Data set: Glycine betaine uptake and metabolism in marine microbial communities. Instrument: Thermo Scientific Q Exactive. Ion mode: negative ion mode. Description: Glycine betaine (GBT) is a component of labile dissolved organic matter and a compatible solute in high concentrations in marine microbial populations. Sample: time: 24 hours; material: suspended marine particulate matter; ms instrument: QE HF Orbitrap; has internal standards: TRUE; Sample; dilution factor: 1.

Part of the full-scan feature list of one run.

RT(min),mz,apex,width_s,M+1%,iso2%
1.61,133.0396,1.6e5,12,-,-
1.61,202.0730,1.5e5,8,-,-
1.61,187.0619,1.5e5,8,-,-
1.61,239.1062,1.4e5,9,-,-
1.61,107.0370,1.2e5,9,-,-
1.61,117.0182,1.0e5,8,-,-
1.63,61.0166,8.4e5,9,-,-
1.63,92.0242,8.1e5,7,-,-
1.63,86.0235,7.3e5,37,-,-
1.63,66.0085,4.0e5,8,-,-
1.63,99.0188,3.5e5,9,-,-
1.63,67.0289,2.6e5,8,-,-
1.63,125.0345,1.3e5,10,-,-
1.65,191.0931,1.6e5,10,-,-
1.66,133.0590,1.6e5,10,-,-
1.66,141.0003,1.4e5,23,-,-
1.68,317.1395,5.4e5,5,-,-
1.69,227.9455,2.3e5,14,-,-
1.69,184.9835,2.1e5,6,-,-
1.69,162.9591,2.0e5,77,-,-
1.69,239.1397,1.2e5,18,-,-
1.71,256.2362,3.2e5,100,-,-
1.71,80.0105,1.8e5,64,-,-
1.71,178.9021,1.6e5,31,-,-
1.72,249.9701,3.4e5,90,-,-
1.72,189.0775,2.6e5,17,-,-
1.72,101.0344,1.4e5,8,-,-
1.72,336.3273,1.3e5,9,-,-
1.72,115.0390,1.1e5,19,-,-
1.74,227.9895,3.0e5,5,-,-
1.74,90.0085,2.4e5,14,-,-
1.75,82.0286,8.4e5,5,-,-
1.75,136.0505,6.3e5,5,-,-
1.75,65.9972,5.5e5,10,-,-
1.75,147.0666,4.8e5,5,-,-
1.75,209.0671,4.2e5,6,-,-
1.75,74.0235,2.5e5,9,-,-
1.75,97.0395,2.4e5,8,-,-
1.75,60.9786,2.3e5,25,-,-
1.75,162.0777,1.5e5,8,-,-
1.77,60.9738,1.5e5,12,-,-
1.79,60.8696,8.0e5,21,-,-
1.79,241.1444,2.1e5,10,-,-
1.80,61.0171,8.0e5,4,-,-
1.83,247.1703,2.6e5,6,-,-
1.83,108.0191,2.4e5,21,-,-
1.85,82.0398,9.2e5,5,-,-
1.85,96.0079,1.7e5,26,-,-
1.85,371.0773,1.6e5,5,-,-
1.86,293.1759,8.5e5,9,-,-
1.86,281.2487,1.1e5,9,-,-
1.88,201.1491,2.7e5,5,-,-
1.88,309.1711,1.4e5,8,-,-
1.88,386.7687,1.2e5,14,-,-
1.90,61.0272,3.3e5,26,-,-
1.91,187.1333,5.3e5,10,-,-
1.91,401.0877,3.6e5,5,-,-
1.91,205.1593,2.5e5,18,-,-
1.91,227.9413,2.1e5,17,-,-
1.93,185.1541,7.2e5,9,-,-
1.93,61.0041,2.6e5,16,-,-
1.93,87.0076,1.9e5,7,-,-
1.93,183.0041,1.7e5,7,-,-
1.96,209.1544,1.8e5,6,-,-
1.96,134.0715,1.4e5,5,-,-
1.97,239.9719,4.2e5,6,-,-
1.97,253.1446,3.9e5,7,-,-
1.97,209.0944,2.0e5,6,-,-
1.97,162.9592,1.7e5,48,-,-
1.97,188.9388,1.2e5,14,-,-
1.99,214.0802,2.1e5,41,-,-
1.99,87.0188,1.5e5,11,-,-
1.99,102.0548,1.3e5,45,-,-
2.01,213.1491,2.1e5,13,-,-
2.02,97.0396,2.3e5,9,-,-
2.04,165.0185,3.7e5,15,-,-
2.04,61.9980,2.7e5,9,-,-
2.04,177.0914,1.7e5,6,-,-
2.05,121.0508,7.3e5,6,-,-
2.05,231.9742,6.5e5,8,-,-
2.05,133.0509,5.2e5,5,-,-
2.05,60.9565,3.3e5,38,-,-
2.05,122.0348,2.9e5,9,-,-
2.05,61.0100,1.8e5,11,-,-
2.05,149.0459,1.4e5,10,-,-
2.07,145.0510,9.9e5,7,-,-
2.07,130.0400,9.3e5,3,-,-
2.07,118.0399,9.0e5,7,-,-
2.07,105.0446,8.3e5,4,-,-
2.07,171.0668,8.1e5,4,-,-
2.07,159.0668,6.3e5,6,-,-
2.07,157.0510,6.1e5,6,-,-
2.07,147.0666,5.7e5,9,-,-
2.07,186.0778,4.3e5,8,-,-
2.07,163.0616,4.3e5,10,-,-
2.07,173.0824,3.7e5,7,-,-
2.07,172.0621,3.7e5,5,-,-
2.07,162.0776,2.7e5,8,-,-
2.07,175.0618,2.5e5,7,-,-
2.07,96.0555,2.2e5,5,-,-
